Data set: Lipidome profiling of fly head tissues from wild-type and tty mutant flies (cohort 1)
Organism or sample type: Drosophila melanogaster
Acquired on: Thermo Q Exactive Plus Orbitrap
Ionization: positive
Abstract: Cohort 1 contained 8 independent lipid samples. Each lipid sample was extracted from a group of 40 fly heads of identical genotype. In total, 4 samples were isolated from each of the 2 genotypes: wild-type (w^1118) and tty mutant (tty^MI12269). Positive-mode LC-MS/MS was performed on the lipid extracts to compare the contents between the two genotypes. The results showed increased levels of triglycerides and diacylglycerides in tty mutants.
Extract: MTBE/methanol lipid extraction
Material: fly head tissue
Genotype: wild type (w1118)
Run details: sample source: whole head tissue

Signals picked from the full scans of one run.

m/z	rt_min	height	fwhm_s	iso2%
463.378	12.57	1.0e5	10	-
701.492	12.57	9.9e4	10	-
356.352	12.57	8.7e4	6	-
415.357	12.57	7.4e4	6	-
442.425	12.57	7.3e4	11	-
710.475	12.57	7.3e4	11	-
569.435	12.57	7.0e4	11	-
487.419	12.58	2.5e5	13	-
856.569	12.58	2.4e5	6	-
740.522	12.58	2.1e5	15	-
395.388	12.58	1.3e5	15	-
398.399	12.58	8.9e4	13	-
608.429	12.58	6.3e4	4	-
867.578	12.59	4.5e5	18	-
748.547	12.59	2.4e5	13	-
715.510	12.59	2.3e5	16	-
690.541	12.59	2.2e5	9	-
451.378	12.59	1.3e5	13	-
371.352	12.59	1.1e5	9	-
793.567	12.59	1.1e5	9	-
316.321	12.59	1.1e5	16	-
753.547	12.59	9.7e4	15	-
710.518	12.59	9.2e4	8	-
779.561	12.59	9.1e4	24	-
492.461	12.59	8.0e4	2	-
499.419	12.60	3.9e5	12	-
524.604	12.60	1.8e5	11	-
595.566	12.60	1.7e5	9	-
413.362	12.60	1.5e5	13	-
796.518	12.60	1.3e5	10	-
413.341	12.60	1.1e5	19	-
486.355	12.60	1.1e5	30	-
888.651	12.60	8.4e4	6	-
731.532	12.61	4.1e5	11	-
692.549	12.61	3.4e5	10	-
750.504	12.61	2.3e5	13	-
700.489	12.61	2.1e5	11	-
651.507	12.61	1.5e5	12	-
339.289	12.61	6.7e4	10	-
413.266	12.61	6.6e4	6	-
433.331	12.61	6.2e5	16	-
589.519	12.61	6.1e5	17	14
849.549	12.61	4.6e5	16	-
648.460	12.61	3.1e5	15	-
492.478	12.61	3.0e5	9	-
681.516	12.61	2.6e5	10	-
518.422	12.61	2.1e5	5	-
776.535	12.61	1.9e5	10	-
794.722	12.61	1.8e5	7	-
530.478	12.61	1.5e5	7	-
545.497	12.61	1.4e5	8	-
429.430	12.61	8.2e4	14	-
524.303	12.61	8.0e4	7	-
393.291	12.61	7.1e4	10	-
427.378	12.61	6.6e4	4	-
589.948	12.61	5.9e4	4	-
479.371	12.62	7.2e5	10	-
399.346	12.62	4.3e5	22	-
795.515	12.62	2.8e5	11	-
635.899	12.62	2.4e5	11	-
644.402	12.62	1.7e5	9	-
594.860	12.62	1.3e5	12	-
935.752	12.62	1.2e5	5	-
840.538	12.62	1.1e5	13	-
445.367	12.62	1.1e5	23	-
393.334	12.62	8.8e4	9	-
500.431	12.62	7.4e4	3	-
361.184	12.62	6.0e4	8	-
496.348	12.62	5.9e4	6	-
792.565	12.63	6.5e5	10	-
552.507	12.63	5.0e5	16	-
897.595	12.63	2.1e5	11	-
431.179	12.63	2.1e5	12	-
408.311	12.63	1.7e5	8	-
516.462	12.63	1.1e5	7	-
355.320	12.63	1.1e5	11	-
319.261	12.63	9.9e4	6	-
800.520	12.63	7.8e4	6	-
544.494	12.64	3.5e5	8	-
363.304	12.64	1.1e5	12	-
698.476	12.64	8.0e4	5	-
400.350	12.65	1.2e5	13	-
801.575	12.65	1.2e5	11	-
615.486	12.65	9.5e4	10	-
936.755	12.65	6.8e4	8	-
383.331	12.65	6.4e4	7	-
741.546	12.66	1.9e5	10	-
493.481	12.66	1.4e5	7	-
553.510	12.66	1.3e5	12	-
558.509	12.66	1.2e5	10	-
307.248	12.66	9.8e4	22	-
697.906	12.66	9.6e4	4	-
883.579	12.66	9.2e4	7	-
492.194	12.66	8.9e4	7	-
469.389	12.66	6.1e4	7	-
387.326	12.67	2.5e5	10	-
655.478	12.67	2.1e5	11	-
714.551	12.67	2.0e5	11	-
674.547	12.67	1.5e5	7	-
723.517	12.67	1.4e5	11	-
411.420	12.67	1.0e5	10	-
663.507	12.67	3.7e5	9	-
482.457	12.67	3.7e5	11	-
774.563	12.67	2.5e5	12	-
495.345	12.67	2.0e5	6	-
314.305	12.67	1.8e5	9	-
778.558	12.67	1.8e5	9	-
464.446	12.67	1.6e5	10	-
898.598	12.67	1.5e5	6	-
621.974	12.67	9.0e4	22	-
495.441	12.67	8.9e4	5	-
393.409	12.67	7.5e4	4	-
374.326	12.67	7.4e4	5	-
353.174	12.67	6.1e4	7	-
442.388	12.67	6.0e4	5	-
408.391	12.67	5.8e4	2	-
691.555	12.68	4.2e5	9	-
477.424	12.68	1.3e5	11	-
824.483	12.68	1.1e5	8	-
551.295	12.68	8.6e4	5	-
873.632	12.68	6.6e4	7	-
835.580	12.68	6.6e4	10	-
740.543	12.69	4.2e5	9	-
367.227	12.69	1.3e5	8	-
331.299	12.69	8.7e4	8	-
407.388	12.70	1.5e5	11	-
758.550	12.70	1.3e5	9	-
904.591	12.70	1.1e5	12	-
318.191	12.70	1.1e5	13	-
742.478	12.70	8.1e4	4	-
365.341	12.70	7.2e4	4	-
354.285	12.70	5.8e4	4	-
758.473	12.71	3.1e5	9	-
759.456	12.71	1.3e5	7	-
501.390	12.71	1.2e5	8	-
819.953	12.71	1.2e5	7	-
595.472	12.71	1.1e5	11	-
887.648	12.71	9.4e4	15	-
851.731	12.71	7.9e4	5	-
395.349	12.72	5.5e5	7	-
594.944	12.72	1.2e5	5	-
708.457	12.72	1.1e5	8	-
403.232	12.72	1.0e5	25	-
365.136	12.72	9.9e4	8	-
875.565	12.72	7.6e4	7	-
805.643	12.72	7.2e4	4	-
674.475	12.73	6.7e5	11	-
645.496	12.73	5.2e5	9	-
748.498	12.73	2.8e5	8	-
801.941	12.73	1.9e5	10	-
654.530	12.73	1.5e5	11	-
533.884	12.73	1.4e5	17	-
740.502	12.73	8.2e4	4	-
658.441	12.73	7.7e4	6	-
650.005	12.73	7.6e4	10	-
776.520	12.74	4.3e5	8	-
418.425	12.74	1.9e5	6	-
892.591	12.74	1.7e5	13	-
857.586	12.74	1.5e5	6	-
650.403	12.74	8.3e4	5	-
416.390	12.74	7.7e4	4	-
551.425	12.74	6.9e4	5	-
705.117	12.74	6.7e4	5	-
771.515	12.74	2.3e5	8	-
801.549	12.74	1.8e5	13	-
748.514	12.74	1.1e5	7	-
355.357	12.74	1.0e5	12	-
615.535	12.74	9.3e4	5	-
366.264	12.74	7.5e4	5	-
388.212	12.74	7.3e4	8	-
360.383	12.74	6.3e4	3	-
802.444	12.75	1.1e5	8	-
591.947	12.75	6.0e4	4	-
675.507	12.76	6.6e5	11	-
551.329	12.76	2.2e5	9	-
646.500	12.76	2.1e5	10	-
842.575	12.76	1.9e5	11	-
813.546	12.76	1.7e5	11	-
638.433	12.76	8.5e4	7	-
745.547	12.76	8.4e4	4	-
791.627	12.76	8.1e4	5	-
765.511	12.77	4.0e5	14	-
800.543	12.77	3.4e5	20	-
565.519	12.77	2.3e5	12	-
396.334	12.77	1.6e5	6	-
548.613	12.77	1.2e5	6	-
431.352	12.77	9.4e4	9	-
602.501	12.77	9.3e4	3	-
366.139	12.77	5.9e4	4	-
524.431	12.78	3.9e5	12	-
395.331	12.78	3.7e5	8	-
367.376	12.78	3.2e5	11	-
825.549	12.78	1.7e5	10	-
892.982	12.78	1.6e5	5	-
652.448	12.78	1.1e5	6	-
689.485	12.78	8.2e4	6	-
516.462	12.78	7.0e4	4	-
342.364	12.78	6.7e4	6	-
685.460	12.79	1.7e5	8	-
760.548	12.79	1.5e5	6	-
